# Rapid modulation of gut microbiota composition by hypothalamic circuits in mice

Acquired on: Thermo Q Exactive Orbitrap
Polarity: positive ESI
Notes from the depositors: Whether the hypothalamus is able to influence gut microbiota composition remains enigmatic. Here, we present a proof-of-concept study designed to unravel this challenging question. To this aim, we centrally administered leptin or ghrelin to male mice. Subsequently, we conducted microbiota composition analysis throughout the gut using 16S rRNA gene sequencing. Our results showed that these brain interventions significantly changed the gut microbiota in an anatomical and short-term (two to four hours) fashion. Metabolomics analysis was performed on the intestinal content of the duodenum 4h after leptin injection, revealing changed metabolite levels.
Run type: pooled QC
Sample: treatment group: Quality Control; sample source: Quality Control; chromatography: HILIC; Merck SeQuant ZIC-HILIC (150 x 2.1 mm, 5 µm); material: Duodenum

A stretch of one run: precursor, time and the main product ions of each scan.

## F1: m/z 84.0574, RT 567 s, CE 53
52.9190=47,56.0498=100

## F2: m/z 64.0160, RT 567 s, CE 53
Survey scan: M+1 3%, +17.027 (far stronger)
56.0131=35,64.0187=100

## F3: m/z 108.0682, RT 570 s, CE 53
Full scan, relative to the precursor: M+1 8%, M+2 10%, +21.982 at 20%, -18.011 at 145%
62.9999=100,67.0422=45,95.8605=39

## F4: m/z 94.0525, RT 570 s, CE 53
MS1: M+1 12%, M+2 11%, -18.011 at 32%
52.0187=43,53.0265=27,92.0006=100

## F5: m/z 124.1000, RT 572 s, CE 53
59.0680=33,61.0647=6,77.0913=100

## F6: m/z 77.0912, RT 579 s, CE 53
57.0524=3,59.0680=100,60.0569=8,61.0647=32,77.0913=58

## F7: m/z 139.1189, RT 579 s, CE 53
74.0866=10,88.9255=3,92.1103=100,121.0395=17

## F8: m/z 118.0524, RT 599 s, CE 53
58.0655=100,59.0733=44

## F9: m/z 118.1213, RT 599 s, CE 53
58.0655=100,59.0733=43

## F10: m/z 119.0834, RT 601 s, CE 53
58.0655=72,59.0688=100,59.0733=31,60.0766=48

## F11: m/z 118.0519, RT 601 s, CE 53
58.0655=100,59.0733=44

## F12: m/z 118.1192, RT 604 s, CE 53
58.0655=100,59.0733=47

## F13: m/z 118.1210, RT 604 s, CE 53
58.0655=100,59.0733=48

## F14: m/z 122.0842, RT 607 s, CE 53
75.0757=100,122.0845=18

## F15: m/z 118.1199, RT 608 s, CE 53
58.0655=100,59.0733=46

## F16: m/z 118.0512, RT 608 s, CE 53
58.0655=100,59.0733=48

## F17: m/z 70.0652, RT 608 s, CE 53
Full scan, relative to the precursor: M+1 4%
68.0497=2,70.0653=100

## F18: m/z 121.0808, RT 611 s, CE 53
74.0723=100,74.0785=13,75.0757=20,121.0810=20

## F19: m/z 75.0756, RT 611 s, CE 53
73.0600=2,75.0757=100

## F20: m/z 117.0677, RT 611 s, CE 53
70.0653=27,71.0686=100

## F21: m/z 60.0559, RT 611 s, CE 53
60.0560=100,60.0811=23

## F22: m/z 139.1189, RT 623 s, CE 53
74.0867=12,92.1103=100

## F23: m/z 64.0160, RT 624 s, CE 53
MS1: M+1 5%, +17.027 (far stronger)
55.2956=27,64.0183=100

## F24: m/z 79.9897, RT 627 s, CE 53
53.0026=100

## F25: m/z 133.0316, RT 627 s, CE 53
61.0110=6,70.0734=8,86.0965=25,87.0265=8,87.0998=100,92.1103=3

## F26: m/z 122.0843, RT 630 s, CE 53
75.0757=100,105.0699=3,122.0845=18

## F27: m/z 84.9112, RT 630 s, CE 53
84.9113=100

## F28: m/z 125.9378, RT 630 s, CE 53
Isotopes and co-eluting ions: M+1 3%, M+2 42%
84.9114=100

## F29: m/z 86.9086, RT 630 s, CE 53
86.9087=100

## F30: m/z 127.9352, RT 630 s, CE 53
85.0842=3,86.9088=100

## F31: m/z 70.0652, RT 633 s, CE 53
52.9757=1,70.0653=100

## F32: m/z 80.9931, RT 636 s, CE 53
53.9978=42,54.0342=100

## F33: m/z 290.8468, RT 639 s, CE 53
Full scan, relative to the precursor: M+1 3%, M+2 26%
122.9247=100,206.8861=25

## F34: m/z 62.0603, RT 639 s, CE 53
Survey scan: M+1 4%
51.3959=1,53.8095=1,55.7353=1,56.4874=1,57.7871=1,59.6811=1,62.0603=100

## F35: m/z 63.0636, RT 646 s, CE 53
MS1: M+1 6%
62.5443=5,63.0574=19,63.0636=100

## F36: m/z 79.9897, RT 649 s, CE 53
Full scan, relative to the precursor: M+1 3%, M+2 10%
55.6976=100,61.2567=99,72.8912=98

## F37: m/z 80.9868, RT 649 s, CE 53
53.0390=10,53.9979=37,54.0343=100

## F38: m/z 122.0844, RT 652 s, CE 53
75.0757=100,105.0702=4,122.0846=18

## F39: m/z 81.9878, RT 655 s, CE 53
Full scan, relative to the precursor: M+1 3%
53.9981=31,55.0375=100

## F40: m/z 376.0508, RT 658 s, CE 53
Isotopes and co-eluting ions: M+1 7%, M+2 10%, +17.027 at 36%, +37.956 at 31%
108.0115=12,126.0221=100,251.0367=38

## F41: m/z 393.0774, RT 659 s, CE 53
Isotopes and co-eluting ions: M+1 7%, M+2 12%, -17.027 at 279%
108.0114=12,126.0221=100,251.0366=39,376.0517=3

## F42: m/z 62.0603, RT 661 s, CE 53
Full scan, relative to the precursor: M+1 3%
52.7550=1,56.7309=1,62.0604=100

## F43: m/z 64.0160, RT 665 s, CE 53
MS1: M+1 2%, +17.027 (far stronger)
57.5046=32,64.0185=100

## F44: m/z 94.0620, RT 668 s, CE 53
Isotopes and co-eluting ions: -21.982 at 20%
52.0184=26,55.0477=12,66.8990=12,83.9972=12,94.0619=100

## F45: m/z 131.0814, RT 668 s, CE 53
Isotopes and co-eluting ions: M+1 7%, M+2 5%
90.0551=100

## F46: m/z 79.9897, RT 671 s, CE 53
53.0218=100,54.2121=75,59.5666=73,69.4459=79

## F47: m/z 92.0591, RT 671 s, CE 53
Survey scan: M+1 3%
52.0186=95,67.0377=51,92.0591=100

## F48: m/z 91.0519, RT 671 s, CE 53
60.5914=16,61.2990=14,71.6380=14,73.0842=100

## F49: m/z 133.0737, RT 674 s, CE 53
87.0998=5,88.0587=5,90.0551=59,91.0583=100,115.0699=4

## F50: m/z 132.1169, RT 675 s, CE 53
87.0554=5,90.0551=100,114.0663=3

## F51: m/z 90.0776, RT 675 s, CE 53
51.1991=20,67.8745=27,70.7750=23,72.0811=100

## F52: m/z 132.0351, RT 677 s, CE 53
87.0554=5,90.0551=100

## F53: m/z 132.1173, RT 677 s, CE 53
87.0554=5,90.0551=100

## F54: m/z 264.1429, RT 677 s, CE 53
90.0551=46,91.0583=21,98.9844=3,132.0769=100,133.0810=72

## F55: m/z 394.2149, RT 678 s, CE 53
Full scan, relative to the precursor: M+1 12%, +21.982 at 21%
90.0550=30,132.0769=100,263.1463=17

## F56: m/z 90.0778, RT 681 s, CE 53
56.0497=8,64.0214=9,70.0654=14,72.0809=100

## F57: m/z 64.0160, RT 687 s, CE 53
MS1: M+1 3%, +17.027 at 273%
50.4386=34,51.0208=37,62.0132=31,64.0183=100

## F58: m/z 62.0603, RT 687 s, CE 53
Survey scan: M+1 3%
60.2204=3,62.0603=100

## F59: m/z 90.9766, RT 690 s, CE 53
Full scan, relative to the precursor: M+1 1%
50.0155=29,54.9826=15,73.0842=100

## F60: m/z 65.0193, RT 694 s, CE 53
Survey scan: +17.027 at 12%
50.0769=99,50.5152=100,50.5665=93,52.5034=99,54.2573=93

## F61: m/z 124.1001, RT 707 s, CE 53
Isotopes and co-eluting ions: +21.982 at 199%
59.0680=27,77.0913=100,83.0605=5

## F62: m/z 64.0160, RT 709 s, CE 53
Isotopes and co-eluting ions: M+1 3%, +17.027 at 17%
50.9650=85,62.4084=100

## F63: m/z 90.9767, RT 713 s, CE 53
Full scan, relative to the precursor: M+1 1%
50.0155=17,51.0088=9,73.0843=100

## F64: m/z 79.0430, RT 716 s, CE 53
52.0186=100,58.2730=5,79.0429=14

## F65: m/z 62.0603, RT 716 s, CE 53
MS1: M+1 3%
50.4375=4,62.0603=100

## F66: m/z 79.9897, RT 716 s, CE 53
80.0494=100

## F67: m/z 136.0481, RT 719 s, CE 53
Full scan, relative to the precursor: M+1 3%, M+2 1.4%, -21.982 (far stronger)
91.0541=23,92.0033=29,92.0249=20,119.0356=100

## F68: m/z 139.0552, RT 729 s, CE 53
74.0866=11,77.0275=20,92.0018=5,92.0464=11,92.1103=100,115.9015=3,122.0599=4,122.0685=5

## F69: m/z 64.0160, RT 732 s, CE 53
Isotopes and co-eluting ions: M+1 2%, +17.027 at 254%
64.0184=100,64.0642=29

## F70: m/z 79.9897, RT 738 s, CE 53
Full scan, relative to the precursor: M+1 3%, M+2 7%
74.2709=100

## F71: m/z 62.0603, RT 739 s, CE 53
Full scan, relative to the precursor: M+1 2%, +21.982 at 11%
52.4547=3,54.8437=3,62.0603=100

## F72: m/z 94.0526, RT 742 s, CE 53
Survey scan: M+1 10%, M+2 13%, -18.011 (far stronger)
52.0186=100,55.1717=51,56.8557=55,57.4400=50,94.0524=79

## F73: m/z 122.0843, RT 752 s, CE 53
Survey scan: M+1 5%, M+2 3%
55.8156=5,59.0680=41,63.4822=4,64.1314=5,77.0913=100,92.0035=8,92.3411=5,120.3135=5

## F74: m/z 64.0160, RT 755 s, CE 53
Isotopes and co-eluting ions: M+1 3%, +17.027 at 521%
58.2206=29,64.0182=100

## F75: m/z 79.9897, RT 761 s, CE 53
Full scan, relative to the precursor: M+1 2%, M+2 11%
53.0024=79,56.1745=93,58.8504=88,66.4583=86,71.3833=100

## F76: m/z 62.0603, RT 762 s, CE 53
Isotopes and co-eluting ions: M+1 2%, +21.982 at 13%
51.2237=4,53.0595=3,57.8660=4,62.0603=100

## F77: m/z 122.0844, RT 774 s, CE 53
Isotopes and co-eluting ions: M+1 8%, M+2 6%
59.0680=29,77.0913=100,80.0491=5,81.0529=6

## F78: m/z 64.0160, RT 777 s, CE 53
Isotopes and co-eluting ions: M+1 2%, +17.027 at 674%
52.9580=46,64.0184=100

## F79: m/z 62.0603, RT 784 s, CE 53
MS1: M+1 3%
54.7199=5,62.0603=100

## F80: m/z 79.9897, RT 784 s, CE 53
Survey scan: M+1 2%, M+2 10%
52.0186=100,54.2445=39,60.1377=44,61.9745=48,70.6566=50

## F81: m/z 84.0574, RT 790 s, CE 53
56.0498=100,84.0558=53

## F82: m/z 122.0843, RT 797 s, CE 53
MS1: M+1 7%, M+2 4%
59.0680=26,61.0647=5,77.0913=100,83.0605=6

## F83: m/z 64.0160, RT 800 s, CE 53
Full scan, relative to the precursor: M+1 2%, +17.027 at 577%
53.1634=31,64.0184=100

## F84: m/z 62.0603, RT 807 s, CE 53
57.2349=4,62.0603=100

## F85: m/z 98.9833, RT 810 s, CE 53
52.9818=77,58.0653=100,81.0418=91,86.1205=87

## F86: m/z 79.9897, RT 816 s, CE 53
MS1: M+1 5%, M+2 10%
51.9268=83,57.1578=84,60.0324=84,71.2109=100

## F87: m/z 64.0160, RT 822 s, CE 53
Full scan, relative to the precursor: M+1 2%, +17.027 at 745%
52.7071=27,60.5454=27,64.0184=100

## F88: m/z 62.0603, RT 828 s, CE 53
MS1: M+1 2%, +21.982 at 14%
55.0108=5,59.7099=5,62.0603=100

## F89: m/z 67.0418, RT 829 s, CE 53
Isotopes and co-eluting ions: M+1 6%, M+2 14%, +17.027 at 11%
52.9654=100,62.1171=100

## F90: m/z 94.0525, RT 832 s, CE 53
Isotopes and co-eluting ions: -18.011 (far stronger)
52.0186=100,53.0263=62,55.1129=53,55.3292=44,56.3885=51,70.7709=48

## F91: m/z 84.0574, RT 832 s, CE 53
56.0498=100,69.9423=76,81.0949=66
